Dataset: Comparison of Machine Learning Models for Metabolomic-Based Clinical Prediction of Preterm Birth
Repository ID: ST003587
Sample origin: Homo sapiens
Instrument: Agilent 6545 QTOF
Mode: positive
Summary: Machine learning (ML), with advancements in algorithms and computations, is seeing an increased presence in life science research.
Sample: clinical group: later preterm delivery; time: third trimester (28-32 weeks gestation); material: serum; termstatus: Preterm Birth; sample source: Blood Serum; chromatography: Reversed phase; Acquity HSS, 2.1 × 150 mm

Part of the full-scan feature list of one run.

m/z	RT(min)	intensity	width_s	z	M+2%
367.187	10.80	1.5e3	5	-	-
335.124	10.80	1.4e3	4	-	-
545.874	10.80	6.4e2	14	-	-
567.349	10.80	3.7e2	2	-	-
549.355	10.81	4.7e2	15	-	-
281.171	10.81	2.1e3	4	1	-
546.376	10.82	3.8e2	9	-	-
665.425	10.83	6.0e2	15	-	-
126.963	10.83	3.5e2	13	-	-
548.352	10.83	2.0e3	12	2	-
508.374	10.86	3.5e2	6	-	-
85.941	10.87	3.7e2	4	-	-
110.008	10.87	3.2e2	2	-	-
649.447	10.87	7.0e2	8	-	-
431.279	10.88	1.6e3	12	2	-
319.223	10.88	4.6e2	16	-	-
643.412	10.88	6.8e2	14	-	-
438.286	10.88	5.7e2	9	-	-
428.801	10.88	4.4e2	9	-	-
78.999	10.88	4.2e2	20	-	-
184.003	10.89	4.5e2	11	-	-
314.304	10.89	3.7e2	3	-	-
643.914	10.91	6.0e2	12	-	-
839.568	10.91	4.4e2	10	-	-
495.291	10.91	7.8e2	5	-	-
339.156	10.92	7.7e2	4	-	-
349.177	10.92	3.6e2	3	-	-
515.347	10.92	4.0e2	5	-	-
280.159	10.93	4.5e2	3	-	-
526.840	10.93	1.3e3	10	2	-
324.216	10.93	1.2e3	4	-	-
279.158	10.93	1.1e3	5	-	-
579.291	10.94	6.0e2	4	-	-
149.023	10.94	1.2e3	5	-	-
526.339	10.95	1.9e3	13	-	-
523.861	10.96	5.7e2	17	-	-
182.961	10.96	5.1e2	96	-	-
140.995	10.96	3.6e2	10	-	-
411.092	10.97	9.9e2	4	1	-
315.212	10.98	3.8e2	3	-	-
621.399	11.00	9.4e2	13	2	-
354.261	11.02	3.5e2	3	-	-
795.542	11.02	5.8e2	11	-	-
618.921	11.02	3.8e2	8	-	-
409.767	11.03	5.2e2	12	-	-
505.329	11.04	3.7e2	8	-	-
184.003	11.04	3.4e2	4	-	-
409.265	11.05	9.0e2	10	-	-
114.956	11.05	3.5e2	28	-	-
504.326	11.05	2.1e3	12	2	-
140.995	11.05	3.6e2	11	-	-
605.421	11.06	3.9e2	6	-	-
412.319	11.06	3.5e2	18	-	-
91.008	11.08	1.0e3	215	-	-
327.228	11.08	8.5e2	4	-	-
501.848	11.08	5.7e2	14	-	-
92.006	11.10	4.3e2	123	-	-
599.887	11.12	6.8e2	12	2	-
138.980	11.13	4.0e2	9	-	-
502.349	11.13	3.7e2	4	-	-
599.386	11.15	1.2e3	12	-	-
596.908	11.15	3.9e2	10	-	-
327.250	11.16	5.0e2	13	-	-
751.515	11.18	5.0e2	9	-	-
694.446	11.19	3.5e2	7	-	-
482.313	11.20	1.4e3	11	1	-
203.971	11.21	5.2e2	87	-	-
479.834	11.21	5.0e2	11	-	-
380.190	11.21	4.1e2	4	-	-
577.373	11.23	1.1e3	12	2	-
482.814	11.23	9.0e2	10	-	-
362.179	11.23	5.9e2	6	-	-
574.895	11.24	3.3e2	10	-	-
85.941	11.24	3.3e2	2	-	-
672.433	11.27	3.8e2	12	-	-
349.176	11.28	1.9e3	4	1	-
307.187	11.28	3.5e2	3	-	-
391.186	11.29	1.2e3	4	-	-
112.019	11.29	4.1e2	6	-	-
473.307	11.29	3.6e2	4	-	-
211.112	11.30	7.3e2	3	-	-
439.188	11.31	1.5e3	4	1	31
190.599	11.31	4.8e2	4	-	-
460.268	11.31	4.8e2	5	-	-
385.168	11.31	6.8e2	4	-	-
173.132	11.31	3.4e2	3	-	-
160.949	11.34	3.6e2	6	-	-
460.801	11.34	4.8e2	13	-	-
509.307	11.34	3.7e2	6	-	-
321.238	11.35	3.4e2	4	-	-
429.281	11.36	5.5e2	4	-	-
555.359	11.36	1.2e3	10	2	-
552.882	11.36	4.1e2	9	-	-
140.068	11.36	3.7e2	16	-	-
467.307	11.37	5.1e2	9	-	-
650.419	11.37	4.9e2	15	-	-
505.349	11.37	4.6e2	2	-	-
145.985	11.37	3.6e2	17	-	-
269.207	11.39	3.6e2	2	-	-
460.300	11.39	1.0e3	12	-	-
412.319	11.40	4.0e2	14	-	-
385.255	11.44	1.0e3	4	-	-
460.268	11.45	3.4e2	5	-	-
327.228	11.46	4.9e2	4	-	-
85.941	11.46	3.7e2	14	-	-
605.421	11.46	3.4e2	5	-	-
201.976	11.47	1.2e3	90	-	-
723.427	11.47	7.1e2	3	-	-
479.260	11.47	4.7e2	3	-	-
112.018	11.47	3.6e2	4	-	-
126.964	11.47	3.3e2	18	-	-
114.956	11.48	4.2e2	58	-	-
561.397	11.48	4.0e2	6	-	-
321.239	11.49	5.1e2	3	-	-
325.212	11.50	4.1e2	4	-	-
530.869	11.50	3.6e2	5	-	-
517.369	11.51	4.5e2	6	-	-
78.999	11.51	4.1e2	11	-	-
341.229	11.51	1.1e3	5	-	-
628.406	11.51	5.2e2	15	-	-
533.347	11.53	7.7e2	13	2	-
473.343	11.53	3.6e2	5	-	-
438.287	11.54	5.4e2	9	-	-
223.988	11.54	5.3e2	120	-	-
160.949	11.55	4.2e2	19	-	-
429.317	11.58	3.4e2	4	-	-
512.502	11.61	2.0e3	5	1	-
606.393	11.61	5.3e2	13	-	-
78.999	11.62	3.4e2	2	-	-
112.018	11.62	3.4e2	6	-	-
297.203	11.63	5.3e2	5	-	-
126.965	11.63	3.5e2	17	-	-
140.995	11.63	3.9e2	43	-	-
511.334	11.64	7.4e2	13	2	-
138.980	11.66	3.3e2	10	-	-
425.213	11.67	3.6e2	3	-	-
606.895	11.68	3.8e2	8	-	-
145.955	11.69	3.9e2	64	-	-
311.218	11.71	4.5e2	4	-	-
101.071	11.71	4.7e2	75	-	-
487.340	11.72	3.6e2	3	-	-
78.999	11.72	3.3e2	6	-	-
269.208	11.74	3.8e2	22	-	-
297.239	11.76	1.7e3	4	-	-
341.264	11.76	7.7e2	3	-	-
584.380	11.77	4.8e2	12	-	-
199.169	11.77	5.6e2	3	-	-
111.117	11.77	4.9e2	3	-	-
481.348	11.77	4.5e2	3	-	-
145.985	11.77	3.9e2	38	-	-
332.278	11.78	6.0e2	4	-	-
489.321	11.81	5.0e2	11	-	-
84.959	11.82	3.5e2	3	-	-
359.150	11.82	4.2e2	3	-	-
465.354	11.83	4.2e2	3	-	-
305.244	11.83	3.7e2	6	-	-
496.328	11.83	4.9e2	10	2	-
303.231	11.83	3.6e2	3	-	-
90.976	11.84	3.3e2	13	-	-
507.364	11.86	3.4e2	2	-	-
126.966	11.86	3.7e2	6	-	-
92.006	11.89	3.4e2	15	-	-
512.502	11.91	3.5e2	3	-	-
279.231	11.92	6.3e2	3	-	-
473.285	11.93	3.9e2	3	-	-
467.307	11.94	3.3e2	4	-	-
466.533	11.94	1.1e3	7	1	-
562.367	11.95	3.6e2	11	-	-
269.208	11.95	4.0e2	41	-	-
467.372	11.97	4.0e2	2	-	-
312.258	11.97	3.4e2	6	-	-
118.123	11.98	8.6e2	164	-	-
355.281	12.00	1.1e3	8	-	-
378.356	12.00	3.3e2	4	-	-
140.068	12.02	8.0e2	6	-	-
489.353	12.03	1.4e3	3	1	-
509.379	12.03	1.2e3	2	1	-
533.380	12.03	8.0e2	4	-	-
487.338	12.03	5.3e2	4	-	-
370.186	12.03	4.8e2	4	-	-
511.335	12.03	4.2e2	2	-	-
460.361	12.04	1.6e3	3	1	-
459.268	12.04	1.6e3	2	-	-
226.951	12.04	1.1e3	4	-	-
531.364	12.04	6.3e2	3	-	-
491.368	12.04	4.9e2	3	-	-
243.941	12.04	4.1e2	14	-	-
463.338	12.04	4.1e2	3	-	-
421.109	12.04	3.9e2	3	-	-
557.379	12.04	3.3e2	1	-	-
90.976	12.04	7.6e2	3	-	-
326.162	12.04	7.4e2	4	-	-
513.353	12.04	4.0e2	2	-	-
492.548	12.04	3.4e2	6	-	-
537.339	12.05	4.9e2	2	-	-
507.364	12.05	4.5e2	4	-	-
273.180	12.05	3.4e2	3	-	-
461.323	12.05	5.3e2	4	-	-
475.337	12.05	4.5e2	5	-	-
507.292	12.05	4.0e2	3	-	-
485.111	12.06	1.2e3	3	1	-
531.378	12.08	3.4e2	4	-	-
487.357	12.10	4.0e2	5	-	-
443.332	12.12	4.0e2	6	-	-
124.087	12.14	1.3e3	91	-	-
112.018	12.15	4.2e2	21	-	-
92.006	12.15	4.1e2	18	-	-
101.071	12.15	4.1e2	8	-	-
105.953	12.16	1.0e3	86	-	-
329.246	12.20	1.7e3	4	1	-
460.268	12.20	1.3e3	18	-	-
123.092	12.20	1.3e3	238	-	-
441.202	12.20	1.1e3	4	-	-
373.210	12.21	1.6e3	5	1	-
453.155	12.22	4.7e2	3	-	-
333.276	12.23	3.3e2	3	-	-
509.379	12.23	6.2e2	4	-	-
314.268	12.24	1.2e3	4	-	-
311.150	12.24	1.5e3	5	-	-
379.137	12.24	5.7e2	4	-	-
313.146	12.25	4.4e2	4	-	-
489.353	12.25	3.7e2	3	-	-
487.337	12.25	3.3e2	2	-	-
535.395	12.26	4.1e2	2	-	-
520.580	12.29	8.3e2	11	-	-
85.941	12.30	6.9e2	14	-	-
140.995	12.32	1.2e3	14	-	-
117.959	12.32	3.5e2	13	-	-
245.880	12.32	3.5e2	5	-	-
111.020	12.33	8.4e2	130	-	-
463.338	12.34	3.4e2	2	-	-
140.068	12.35	9.2e2	3	-	-
687.387	12.35	5.1e2	3	-	-
539.368	12.35	3.3e2	3	-	-
349.210	12.36	1.4e3	4	-	-
429.153	12.36	1.2e3	4	-	-
487.338	12.36	6.3e2	4	-	-
287.236	12.36	3.6e2	2	-	-
541.385	12.36	3.4e2	2	-	-
515.369	12.36	3.3e2	5	-	-
485.322	12.36	4.5e2	3	-	-
557.378	12.36	3.4e2	3	-	-
365.160	12.37	8.3e2	4	-	-
417.197	12.37	6.1e2	4	-	-
274.273	12.37	3.9e2	24	-	-
491.369	12.37	3.8e2	4	-	-
508.580	12.37	7.4e2	8	-	-
431.149	12.37	3.9e2	3	-	-
535.395	12.38	1.0e3	5	1	-
101.071	12.38	3.4e2	6	-	-
381.202	12.39	6.7e2	5	-	-
114.956	12.41	7.7e2	6	-	-
126.967	12.41	6.4e2	16	-	-
576.330	12.41	5.1e2	4	-	-
461.271	12.41	4.2e2	16	-	-
383.200	12.41	4.2e2	3	-	-
247.166	12.41	3.4e2	3	-	-
282.278	12.41	4.8e2	4	-	-
101.964	12.42	6.6e2	7	-	-
145.955	12.42	1.3e3	14	-	-
139.987	12.42	1.1e3	16	-	-
412.319	12.42	4.9e2	199	-	-
99.969	12.43	1.7e3	14	-	-
100.956	12.43	1.5e3	14	-	-
115.964	12.43	8.1e2	20	-	-
84.946	12.43	4.3e2	6	-	-
188.979	12.43	3.4e2	4	-	-
637.304	12.44	6.9e2	3	-	-
245.879	12.44	4.1e2	3	-	-
141.983	12.44	4.3e2	15	-	-
654.330	12.45	3.4e2	3	-	-
568.564	12.46	8.2e2	9	1	-
451.301	12.47	4.9e2	2	-	-
525.315	12.47	3.4e2	1	-	-
405.153	12.47	1.5e3	6	-	-
407.149	12.47	6.6e2	6	-	-
583.393	12.47	6.4e2	4	-	-
539.367	12.47	4.6e2	3	-	-
529.346	12.47	4.0e2	2	-	-
226.951	12.48	1.9e3	4	-	-
140.068	12.48	1.8e3	5	-	-
341.159	12.48	7.5e2	7	-	-
533.379	12.48	6.7e2	4	-	-
507.364	12.48	5.9e2	3	-	-
775.362	12.48	4.3e2	2	-	-
475.337	12.48	4.2e2	3	-	-
559.395	12.48	2.1e3	3	1	-
561.411	12.48	1.9e3	4	1	26
513.353	12.48	1.8e3	3	1	-
485.320	12.48	1.5e3	3	1	-
511.335	12.48	1.0e3	4	1	-
707.375	12.48	7.6e2	3	-	-
633.468	12.48	6.8e2	4	1	-
325.210	12.48	6.7e2	4	-	-
515.369	12.48	6.6e2	5	-	-
491.368	12.48	5.9e2	4	-	-
579.359	12.48	5.9e2	3	-	-
507.303	12.48	5.4e2	3	-	-
581.376	12.48	5.1e2	3	-	-
473.140	12.48	4.7e2	4	-	-
343.221	12.48	4.7e2	4	-	-
537.348	12.48	3.5e2	1	-	-
90.976	12.49	1.2e3	4	-	-
340.164	12.49	1.1e3	7	-	-
281.247	12.49	9.3e2	4	-	-
393.197	12.49	7.4e2	3	-	-
353.265	12.49	6.2e2	3	-	-
461.322	12.49	5.7e2	4	-	-
541.385	12.49	5.3e2	4	-	-
517.384	12.49	4.6e2	6	-	-
303.153	12.49	4.4e2	3	-	-
709.372	12.49	3.4e2	1	-	-
437.192	12.50	1.2e3	8	1	-
509.320	12.50	7.7e2	4	-	-
263.236	12.50	4.5e2	3	-	-
441.296	12.50	4.3e2	6	-	-
553.343	12.50	6.7e2	3	-	-
635.484	12.51	7.8e2	3	1	-
487.338	12.51	1.8e3	6	1	-
532.455	12.51	5.6e2	3	-	-
524.602	12.52	7.7e2	9	-	-
512.430	12.53	4.4e2	4	-	-
381.203	12.53	5.3e2	4	-	-
453.347	12.53	4.3e2	3	-	-
406.157	12.53	3.6e2	5	-	-
486.413	12.54	4.4e2	6	-	-
70.991	12.55	4.3e2	5	-	-
879.468	12.55	3.7e2	2	-	-
510.413	12.56	4.5e2	4	-	-
477.353	12.56	7.3e2	4	-	-
461.271	12.57	3.8e2	2	-	-
84.946	12.58	3.6e2	10	-	-
269.208	12.58	3.3e2	7	-	-
548.611	12.58	7.0e2	13	-	-
142.991	12.58	4.4e2	16	-	-
186.981	12.59	2.0e3	15	-	-
126.967	12.59	6.1e2	17	-	-
101.964	12.60	5.0e2	22	-	-
145.985	12.60	3.8e2	3	-	-
139.987	12.60	1.0e3	18	-	-
245.879	12.61	4.6e2	16	-	-
141.983	12.61	3.6e2	10	-	-
536.399	12.63	3.4e2	3	-	-
350.211	12.63	1.4e3	4	1	-
284.910	12.64	8.6e2	12	-	-
286.906	12.65	3.4e2	7	-	-
243.884	12.66	1.1e3	12	-	-
185.989	12.66	3.7e2	4	-	-
536.611	12.67	7.0e2	12	-	-
491.308	12.67	3.6e2	2	-	-
533.379	12.69	4.9e2	4	-	-
157.083	12.69	3.4e2	11	-	-
460.268	12.72	1.0e3	19	-	-
487.338	12.72	6.9e2	4	-	-
409.327	12.73	3.3e2	2	-	-
562.414	12.74	5.3e2	11	-	-
274.273	12.74	3.8e2	5	-	-
521.418	12.74	3.5e2	4	-	-
90.976	12.74	3.3e2	2	-	-
141.983	12.76	3.2e2	1	-	-
491.309	12.76	4.0e2	4	-	-
489.353	12.77	5.4e2	8	-	-
388.210	12.78	4.0e2	23	-	-
461.271	12.78	3.4e2	8	-	-
145.985	12.80	3.6e2	18	-	-
269.208	12.84	3.4e2	5	-	-
514.445	12.88	1.9e3	3	1	-
521.419	12.89	1.3e3	6	1	-
535.333	12.89	4.5e2	4	-	-
514.355	12.89	3.8e2	2	-	-
668.370	12.89	3.6e2	4	-	-
620.311	12.89	3.4e2	2	-	-
646.388	12.92	3.5e2	5	-	-
582.205	12.93	7.6e2	2	1	-
584.486	12.94	1.3e3	2	1	-
559.129	12.95	4.6e2	4	-	-
605.375	12.95	9.5e2	3	1	-
559.394	12.96	1.7e3	3	1	-
140.068	12.96	1.1e3	5	-	-
535.333	12.96	5.0e2	6	-	-
539.428	12.96	4.3e2	6	-	-
90.976	12.97	1.7e3	4	-	-
511.336	12.97	1.1e3	3	-	-
543.399	12.97	7.3e2	3	-	-
633.468	12.97	6.5e2	5	-	-
558.470	12.97	3.7e2	3	-	-
557.377	12.97	3.4e2	3	-	-
489.353	12.97	2.0e3	4	1	-
158.964	12.97	1.8e3	6	-	-
541.384	12.97	9.3e2	4	1	-
675.377	12.97	6.7e2	3	-	-
613.442	12.97	6.4e2	5	-	-
635.484	12.97	4.5e2	5	-	-
581.375	12.97	4.0e2	3	-	-
537.351	12.98	8.5e2	3	-	-
493.325	12.98	6.9e2	4	-	-
535.395	12.98	5.1e2	4	-	-
449.140	12.98	4.9e2	3	-	-
281.247	12.98	4.3e2	2	-	-
565.382	12.98	3.3e2	2	-	-
